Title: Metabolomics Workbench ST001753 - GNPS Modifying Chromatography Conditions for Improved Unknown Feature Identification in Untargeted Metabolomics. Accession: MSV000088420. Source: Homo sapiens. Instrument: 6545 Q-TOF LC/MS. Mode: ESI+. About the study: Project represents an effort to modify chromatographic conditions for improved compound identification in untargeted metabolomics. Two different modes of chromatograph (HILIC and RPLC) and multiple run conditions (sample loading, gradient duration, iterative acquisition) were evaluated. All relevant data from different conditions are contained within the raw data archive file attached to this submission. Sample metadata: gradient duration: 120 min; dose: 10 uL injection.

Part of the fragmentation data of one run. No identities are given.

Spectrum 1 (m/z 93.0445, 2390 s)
40.0202 <4.3> 65.0277 <2.5> 66.0359 <100.0> 77.0385 <2.7> 93.0462 <51.8>

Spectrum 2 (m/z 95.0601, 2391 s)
41.0400 <58.6> 53.9984 <2.7> 54.0355 <3.4> 55.0520 <2.3> 67.0453 <8.6> 68.0511 <100.0> 78.0340 <4.4> 95.0624 <71.6>

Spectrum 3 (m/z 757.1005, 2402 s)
235.9711 <8.5> 237.9888 <3.9> 269.2825 <8.2> 389.0511 <6.6> 391.0387 <5.0> 444.9630 <3.3> 446.9562 <16.5> 460.0618 <4.8> 557.9703 <9.5> 601.2873 <6.7> 601.9351 <11.7> 601.9753 <18.0> 602.0323 <78.0> 757.1033 <100.0>

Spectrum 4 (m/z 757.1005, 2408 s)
133.0871 <12.0> 156.0780 <9.4> 391.0371 <8.2> 421.9030 <9.2> 446.9688 <13.2> 601.9440 <13.1> 601.9825 <24.5> 602.0291 <100.0> 603.8427 <12.2> 670.0999 <7.7> 739.3895 <19.2> 739.9767 <6.9> 740.3550 <8.8> 757.1030 <84.6>

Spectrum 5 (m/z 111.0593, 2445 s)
43.0315 <4.9> 54.0345 <3.3> 56.0510 <9.5> 57.0549 <12.1> 67.0391 <6.3> 70.0493 <2.9> 70.0672 <4.0> 81.0468 <14.6> 82.0541 <100.0> 83.0617 <31.7> 84.0654 <8.8> 93.0461 <2.6> 94.0486 <9.4> 111.0558 <3.2>

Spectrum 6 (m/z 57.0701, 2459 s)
55.9326 <49.2> 56.9418 <100.0> 56.9726 <5.4>

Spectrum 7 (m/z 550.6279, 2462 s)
116.0897 <2.1> 127.0721 <19.4> 128.0701 <2.9> 156.0759 <3.9> 238.1334 <2.2> 386.3699 <1.6> 395.9967 <1.8> 396.1648 <4.0> 430.0488 <1.9> 448.4034 <2.2> 454.1968 <4.2> 489.4074 <3.8> 533.0660 <2.1> 550.6285 <100.0>

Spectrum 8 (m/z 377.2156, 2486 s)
59.0611 <86.4> 59.0745 <15.6> 79.0489 <100.0> 79.0786 <8.0> 129.0113 <52.7> 249.0298 <21.9> 271.1194 <38.5>

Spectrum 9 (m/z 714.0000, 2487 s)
59.0592 <11.4> 322.9973 <14.3> 368.9982 <38.2> 369.2228 <20.5> 538.0402 <9.1> 567.0104 <6.6> 608.0067 <7.5> 610.9918 <8.0> 626.0278 <6.0> 670.0071 <18.0> 676.5120 <8.4> 695.4880 <5.4> 695.5394 <5.4> 713.9968 <100.0>

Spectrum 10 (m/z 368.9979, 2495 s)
45.0425 <30.3> 157.1075 <36.6> 175.1209 <22.8> 213.1270 <58.4> 236.9671 <22.9> 237.0318 <77.1> 255.1419 <41.1> 265.1988 <30.4> 279.0068 <62.0> 281.0153 <22.8> 307.2134 <25.6> 322.9921 <39.4> 325.1602 <28.0> 369.0020 <100.0>

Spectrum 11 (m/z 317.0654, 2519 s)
133.0621 <4.5> 150.0311 <4.8> 160.1034 <5.9> 183.0452 <5.8> 183.1153 <5.7> 204.1560 <2.4> 213.0457 <20.9> 243.0538 <14.7> 257.0340 <7.1> 259.0737 <3.1> 271.0156 <3.5> 271.0500 <100.0> 271.1317 <2.2> 299.0440 <11.5>

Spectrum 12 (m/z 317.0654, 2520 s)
43.0161 <21.8> 45.0441 <16.6> 105.0688 <9.4> 109.1011 <13.3> 156.0130 <18.7> 160.0616 <23.3> 167.0819 <7.9> 192.0718 <10.5> 213.0459 <30.2> 221.0583 <11.9> 243.0494 <27.6> 254.1244 <19.9> 271.0501 <100.0> 299.0397 <16.6>

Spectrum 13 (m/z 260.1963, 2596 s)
84.0823 <90.6> 100.0756 <96.2> 100.1242 <2.5> 112.1017 <9.3> 113.1068 <19.9> 128.0718 <8.5> 144.1013 <100.0> 144.1416 <4.4> 158.9983 <6.1> 171.1467 <11.2> 240.0448 <6.8>

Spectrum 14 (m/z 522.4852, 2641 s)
97.1024 <71.0> 98.0859 <96.8> 152.1052 <53.9> 169.8027 <100.0> 169.8284 <19.7> 193.0846 <17.9> 280.7635 <10.2> 406.7495 <15.0> 435.7877 <64.5> 476.3155 <24.7> 488.2151 <74.8> 504.2518 <45.7> 505.5681 <16.9> 522.4812 <89.5>

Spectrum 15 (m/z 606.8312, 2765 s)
86.0952 <13.6> 110.0702 <26.9> 166.0618 <34.0> 167.0565 <8.6> 223.1532 <15.4> 234.1249 <28.1> 251.1501 <100.0> 252.1526 <21.3> 437.2294 <17.8> 438.2321 <7.2> 549.7919 <32.7> 550.2881 <27.6> 550.7920 <14.7> 606.8336 <88.1>

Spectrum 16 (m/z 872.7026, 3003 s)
147.1129 <11.8> 148.1162 <4.4> 308.0430 <6.3> 310.0928 <2.1> 447.3418 <89.9> 447.4413 <2.1> 448.3476 <100.0> 539.0568 <3.3> 777.1025 <2.6> 872.6896 <3.6>

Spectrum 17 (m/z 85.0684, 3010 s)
40.0280 <4.5> 41.0397 <14.7> 43.0297 <2.9> 43.0413 <6.3> 43.0527 <2.4> 55.0548 <8.4> 56.0506 <67.7> 57.0533 <100.0> 68.0576 <7.5> 70.0607 <9.7>

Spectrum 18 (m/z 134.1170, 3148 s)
64.9276 <46.6> 64.9668 <2.5> 86.0963 <100.0> 92.0565 <6.3> 92.8997 <21.4> 120.9130 <7.5>

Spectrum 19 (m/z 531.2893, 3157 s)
60.0549 <4.1> 70.0656 <12.7> 112.0856 <5.3> 157.1076 <14.8> 175.0952 <6.8> 175.1164 <7.3> 272.1653 <4.0> 359.2179 <5.0> 501.7055 <4.8> 501.7758 <4.2> 521.7913 <7.2> 522.2763 <8.2> 523.2819 <6.9> 531.2884 <100.0>

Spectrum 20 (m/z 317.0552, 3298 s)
59.0626 <7.8> 185.0499 <6.5> 199.0526 <9.8> 213.0392 <11.8> 224.9457 <4.2> 227.0565 <2.9> 243.0580 <4.7> 271.0490 <100.0> 271.2137 <2.7> 299.0467 <21.1> 317.0548 <52.2>

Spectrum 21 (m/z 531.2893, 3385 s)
71.0691 <28.9> 89.0217 <34.1> 143.0718 <35.5> 157.0947 <47.3> 217.1343 <38.4> 396.4396 <7.9> 426.9065 <38.3> 438.8570 <12.5> 449.1278 <29.9> 449.3492 <9.7> 512.8666 <10.9> 513.8600 <52.5> 523.1428 <19.4> 531.2920 <100.0>

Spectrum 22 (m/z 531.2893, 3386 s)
70.0636 <27.2> 105.0016 <32.6> 105.0438 <2.7> 119.0841 <12.6> 157.1072 <33.7> 273.9551 <3.2> 286.1731 <28.2> 329.1518 <17.0> 438.8279 <6.3> 470.1978 <27.2> 490.2496 <26.7> 512.8068 <19.4> 527.3194 <19.3> 531.2847 <100.0>

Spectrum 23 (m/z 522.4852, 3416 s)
98.0976 <66.4> 165.1676 <59.5> 165.1878 <14.6> 210.1498 <100.0> 210.2082 <3.8> 268.9066 <40.6> 270.2374 <56.9> 270.2874 <5.2> 291.8301 <2.5> 391.9483 <79.1> 392.0418 <4.8> 393.0865 <15.9> 454.0615 <9.0> 522.4835 <23.5>

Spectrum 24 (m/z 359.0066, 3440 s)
116.0522 <37.3> 160.0612 <37.8> 201.0843 <11.9> 211.9610 <33.2> 236.9868 <17.9> 246.1541 <21.1> 247.0873 <24.4> 248.0938 <32.5> 252.9762 <11.7> 254.9929 <18.4> 298.9851 <66.4> 313.0039 <11.3> 340.9950 <23.2> 359.0073 <100.0>

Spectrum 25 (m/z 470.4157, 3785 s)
45.0461 <87.1> 46.0433 <8.2> 46.0666 <100.0> 71.0867 <27.0> 85.1008 <2.3> 123.0424 <2.3> 127.1486 <4.1> 155.0692 <12.4> 155.1010 <5.5> 226.1771 <4.6>

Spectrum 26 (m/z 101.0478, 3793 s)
55.0413 <100.0> 55.0756 <2.9> 56.0494 <38.5> 71.0587 <11.4> 72.9375 <4.7>

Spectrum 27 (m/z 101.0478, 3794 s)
41.0362 <6.2> 55.0407 <100.0> 56.0477 <9.0> 56.0574 <18.5> 58.0630 <4.6> 72.0376 <4.0> 74.0975 <11.7>

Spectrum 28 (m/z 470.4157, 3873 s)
45.0452 <20.5> 46.0657 <100.0> 71.0724 <5.1> 155.0684 <20.8> 190.1634 <6.9> 224.1662 <8.1> 265.1909 <3.4> 433.1615 <6.2> 453.2232 <4.4> 453.3603 <3.5>

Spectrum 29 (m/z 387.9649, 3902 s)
133.0822 <1.8> 227.9261 <4.7> 266.9397 <3.8> 322.9685 <1.7> 330.9563 <9.9> 334.9594 <4.6> 337.9613 <2.9> 338.9461 <1.6> 348.9392 <4.5> 350.9196 <4.6> 364.9649 <5.9> 373.9647 <2.4> 378.9590 <6.0> 387.9645 <100.0>

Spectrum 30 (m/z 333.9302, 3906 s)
56.9670 <9.3> 125.1089 <8.2> 170.9309 <25.9> 171.0148 <8.5> 200.0211 <9.1> 208.0496 <11.9> 210.0396 <10.4> 210.0525 <8.7> 214.9209 <100.0> 226.0604 <9.8> 228.0559 <9.7> 253.0381 <8.2> 272.0456 <9.5> 324.9324 <14.1>

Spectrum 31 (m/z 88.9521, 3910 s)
42.0349 <8.8> 43.9553 <4.4> 44.9640 <100.0> 44.9931 <2.1> 60.9594 <10.1> 88.9532 <19.7>

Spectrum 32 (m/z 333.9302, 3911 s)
56.9654 <10.9> 84.9603 <27.5> 127.0050 <11.9> 128.0015 <10.2> 130.0025 <16.2> 140.9171 <15.7> 170.9246 <31.0> 210.0524 <8.7> 214.9161 <100.0> 246.0588 <9.1> 270.0482 <11.9> 322.9517 <8.5> 324.9327 <48.3> 333.9326 <9.4>

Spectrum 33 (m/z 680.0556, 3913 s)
59.0482 <8.1> 97.1040 <9.2> 97.1151 <3.9> 160.0593 <13.8> 293.0549 <3.9> 293.0991 <100.0> 293.1576 <3.4> 295.0950 <7.3> 354.3033 <11.3> 371.1539 <4.7> 569.0301 <3.8> 607.3923 <5.8> 623.3732 <4.7> 640.1289 <3.4>

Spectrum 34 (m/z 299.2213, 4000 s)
57.0671 <35.3> 57.0877 <3.7> 71.0867 <27.3> 81.0712 <100.0> 99.0808 <13.0> 109.0647 <29.5> 109.0853 <4.2> 127.0752 <45.0> 131.0844 <14.2> 155.0736 <59.3> 155.1322 <2.4> 155.9435 <7.5> 184.0128 <14.3> 235.2041 <8.9>

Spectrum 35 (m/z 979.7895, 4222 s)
86.0950 <100.0> 102.0529 <45.9> 147.0752 <64.0> 248.1215 <67.2> 416.2125 <81.2> 417.2204 <42.7> 644.2903 <55.7> 702.3392 <52.6> 949.2697 <39.5> 960.2820 <42.0> 975.7086 <39.5> 977.7165 <40.5> 977.8248 <41.2> 978.1703 <40.6>

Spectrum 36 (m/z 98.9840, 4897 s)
43.0145 <16.5> 55.0176 <11.9> 80.9734 <100.0> 98.9848 <43.8>

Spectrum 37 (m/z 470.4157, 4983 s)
45.0443 <72.0> 46.0653 <100.0> 89.0579 <7.0> 131.9618 <2.3> 155.0633 <12.7> 194.9341 <5.4> 271.0934 <3.7> 368.8004 <2.1>

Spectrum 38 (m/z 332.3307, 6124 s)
58.0672 <3.9> 91.0544 <26.5> 119.0841 <30.2> 119.1234 <1.9> 212.2407 <6.2> 240.2704 <43.8> 332.3313 <100.0>

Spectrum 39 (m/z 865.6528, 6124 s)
72.0809 <11.7> 86.0973 <3.5> 133.0860 <2.8> 226.8742 <2.2> 441.2998 <75.8> 447.2847 <4.9> 447.3437 <100.0> 612.2784 <5.3> 668.9687 <3.2> 705.8182 <2.0> 797.1501 <9.0> 849.4444 <2.0>

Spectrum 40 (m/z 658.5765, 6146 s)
59.0484 <32.4> 231.1197 <15.3> 284.7034 <14.2> 309.2806 <31.1> 353.2521 <22.0> 441.3838 <27.0> 481.4297 <17.1> 521.4371 <69.4> 539.4464 <54.5> 563.4855 <23.0> 581.4953 <100.0> 599.4987 <12.7> 614.5283 <16.9> 658.5679 <22.1>

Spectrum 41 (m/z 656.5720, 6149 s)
59.0590 <100.0> 60.0534 <27.9> 89.0613 <62.0> 117.0917 <21.4> 123.0802 <51.6> 125.1257 <30.8> 309.2725 <19.9> 383.3159 <81.2> 411.3372 <26.1> 439.3813 <97.5> 537.4365 <56.1> 538.0787 <18.5> 579.4714 <49.6> 639.2968 <19.7>

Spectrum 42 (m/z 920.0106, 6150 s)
57.0342 <100.0> 59.0503 <86.1> 115.0742 <40.7> 117.0924 <42.9> 175.1307 <71.6> 231.1568 <21.9> 291.2162 <22.3> 405.2859 <19.9> 464.8258 <22.5> 520.7008 <25.1> 539.8646 <20.4> 734.5272 <33.8> 906.6652 <21.3> 920.0012 <35.5>

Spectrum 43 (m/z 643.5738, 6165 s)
67.0545 <44.1> 71.0803 <31.1> 83.0789 <47.4> 98.0860 <58.8> 109.0889 <45.9> 191.1787 <100.0> 235.0899 <30.1> 256.2335 <59.5> 376.9787 <37.7> 460.4406 <38.5> 496.4605 <88.9> 552.5005 <64.7> 569.5601 <64.8> 626.6003 <33.9>

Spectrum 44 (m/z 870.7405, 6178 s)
59.0478 <4.8> 95.0869 <4.0> 117.0807 <5.6> 233.1920 <3.5> 395.3172 <3.6> 441.3239 <4.8> 447.2945 <8.5> 447.3448 <100.0> 523.4675 <5.0> 551.5017 <9.3> 565.4880 <3.6> 573.4861 <10.8> 597.4906 <4.5> 870.7380 <16.7>

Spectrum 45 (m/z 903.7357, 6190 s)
83.0863 <13.8> 98.0943 <11.3> 309.2157 <7.8> 461.3548 <7.4> 596.6505 <9.3> 603.5339 <46.8> 604.5359 <100.0> 605.5286 <12.3> 606.5524 <8.6> 745.5863 <10.2> 846.6223 <10.2> 885.8942 <15.9> 901.7053 <10.0> 903.7380 <90.4>

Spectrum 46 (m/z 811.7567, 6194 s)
46.0652 <13.8> 83.0834 <11.2> 95.0833 <21.2> 99.0992 <14.9> 173.1153 <20.4> 299.7266 <15.0> 476.5610 <32.9> 524.4703 <29.1> 537.4499 <33.6> 537.4858 <44.0> 538.4890 <100.0> 552.5045 <45.3> 566.5117 <14.1> 811.7553 <37.8>

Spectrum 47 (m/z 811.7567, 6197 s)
57.0697 <11.7> 71.0868 <32.9> 81.0691 <9.4> 97.0998 <12.9> 523.4674 <23.7> 537.4922 <48.5> 538.4913 <100.0> 551.4200 <14.1> 551.5018 <12.5> 552.5078 <67.5> 553.5084 <12.2> 565.5132 <19.4> 759.5015 <8.7> 811.7626 <83.6>

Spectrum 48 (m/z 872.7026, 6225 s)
85.0999 <2.3> 115.0747 <3.3> 117.0825 <2.4> 447.3427 <89.1> 448.3470 <100.0> 573.4833 <4.7> 575.5062 <3.7> 599.5005 <2.6> 727.4985 <2.2> 872.7027 <11.9>

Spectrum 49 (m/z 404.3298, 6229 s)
57.0333 <41.7> 127.0363 <32.8> 139.1118 <61.3> 139.1437 <10.4> 266.1444 <8.8> 269.0439 <100.0> 269.1003 <3.0> 358.3116 <19.9> 404.3347 <72.1>

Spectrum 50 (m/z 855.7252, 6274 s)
252.1959 <7.7> 267.2577 <4.8> 430.3659 <2.3> 430.8985 <2.0> 431.2998 <12.9> 431.3709 <100.0> 478.2243 <3.7> 593.0074 <8.7> 641.5613 <4.9> 698.7192 <3.2> 709.7261 <3.6> 855.7263 <38.4>

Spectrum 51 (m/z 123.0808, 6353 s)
43.0212 <37.2> 55.0557 <10.7> 65.0410 <24.4> 65.0559 <6.4> 67.0547 <100.0> 67.0897 <4.4> 123.0838 <62.6>

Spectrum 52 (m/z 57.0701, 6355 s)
42.0469 <100.0> 42.0611 <18.7> 42.0747 <7.1>

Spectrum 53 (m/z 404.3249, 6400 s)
106.9304 <6.5> 214.2067 <4.3> 274.2236 <100.0> 340.8707 <69.7>

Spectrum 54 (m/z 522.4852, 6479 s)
89.0553 <79.4> 98.0948 <22.1> 177.7861 <17.9> 210.1495 <100.0> 260.2473 <66.3> 267.2690 <24.5> 298.2791 <25.5> 308.2802 <54.6> 312.0981 <12.0> 312.2823 <11.0> 340.2900 <57.9> 413.3901 <30.5> 424.3254 <14.8> 462.1411 <45.9>

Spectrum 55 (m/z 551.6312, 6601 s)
45.0338 <10.5> 45.0527 <1.5> 45.0675 <0.5> 127.0725 <10.0> 210.1470 <2.4> 267.0842 <2.2> 313.3223 <6.8> 313.3570 <0.6> 325.1241 <2.4> 396.1082 <5.5> 483.3427 <7.9> 483.4098 <0.7> 505.2318 <0.8> 551.6321 <100.0>

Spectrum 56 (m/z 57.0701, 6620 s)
56.9431 <100.0> 56.9736 <8.9>

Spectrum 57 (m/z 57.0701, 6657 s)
41.0392 <100.0>

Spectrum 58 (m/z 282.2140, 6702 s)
43.0556 <52.3> 44.0590 <8.9> 55.0566 <24.1> 57.0714 <100.0> 58.0738 <17.5> 71.0872 <73.6> 72.0901 <21.9> 81.0712 <63.9> 82.0750 <14.8> 85.1025 <41.2> 86.1039 <13.1> 109.0671 <22.8> 110.0710 <15.8> 177.1027 <10.7>

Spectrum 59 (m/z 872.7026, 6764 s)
59.0492 <5.6> 89.0585 <4.7> 447.3442 <83.3> 448.2777 <4.3> 448.3467 <100.0> 575.4987 <3.1> 856.6796 <2.9> 872.6950 <10.3>

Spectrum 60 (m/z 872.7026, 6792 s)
59.0606 <3.2> 278.1430 <4.6> 447.3440 <63.6> 448.3478 <100.0> 448.4362 <2.0> 449.3512 <2.4> 524.9959 <2.5> 838.4703 <4.8> 872.7054 <11.2>

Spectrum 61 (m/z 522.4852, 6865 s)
98.0940 <31.0> 112.8960 <43.6> 113.0584 <34.8> 137.0898 <100.0> 145.1034 <27.7> 149.1241 <10.5> 152.1079 <92.7> 155.1773 <73.4> 210.1486 <58.9> 250.2567 <32.8> 312.2753 <9.6> 373.1410 <38.7> 373.1842 <11.0> 393.0497 <22.3>

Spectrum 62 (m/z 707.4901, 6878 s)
45.0450 <100.0> 88.0456 <7.2> 139.1107 <13.8> 199.1690 <21.6> 283.1900 <4.9> 359.1263 <2.3> 576.3860 <4.6> 607.3764 <7.5> 663.4428 <2.3> 689.7066 <7.5> 707.4834 <35.9>

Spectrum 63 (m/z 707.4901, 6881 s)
45.0456 <100.0> 45.0744 <4.4> 130.0738 <7.2> 169.0695 <5.1> 231.1601 <4.2> 383.0777 <2.6> 390.3754 <3.2> 521.3652 <2.5> 551.3230 <6.7> 605.1240 <2.9> 607.3850 <5.5> 625.5656 <3.2> 663.4546 <10.3> 707.4932 <18.2>

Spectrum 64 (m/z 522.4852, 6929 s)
57.0351 <100.0> 85.1025 <78.4> 103.0730 <15.1> 147.0645 <59.7> 178.1191 <13.4> 245.1364 <39.4> 245.1530 <10.7> 298.2703 <15.0> 404.0339 <15.2> 404.2678 <14.8> 449.1508 <29.0> 449.1850 <11.5> 461.3642 <20.5> 505.4673 <18.4>

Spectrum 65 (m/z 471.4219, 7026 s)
45.0450 <25.1> 46.0397 <7.3> 46.0652 <100.0> 47.0688 <8.1> 100.0755 <8.8> 131.0659 <4.0> 140.1083 <4.0> 155.0698 <40.5> 173.0778 <6.8> 199.1478 <7.5> 282.2035 <5.2> 341.1537 <3.7> 378.9102 <8.0> 408.3932 <3.1>

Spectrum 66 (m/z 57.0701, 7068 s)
43.5833 <100.0>

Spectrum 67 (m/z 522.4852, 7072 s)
85.1035 <24.6> 89.0602 <24.6> 125.0866 <69.6> 128.0724 <100.0> 283.2594 <59.8> 298.2280 <26.5> 298.2766 <30.2> 319.0688 <64.6> 353.2315 <36.0> 371.1698 <22.9> 375.2724 <35.1> 438.0137 <18.1> 443.3236 <26.8> 504.4919 <51.7>

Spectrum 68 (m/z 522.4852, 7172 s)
57.0674 <72.1> 81.0677 <100.0> 81.1077 <4.8> 85.0577 <19.6> 135.0576 <5.2> 233.2218 <26.4> 505.3994 <27.3> 505.4603 <3.7>
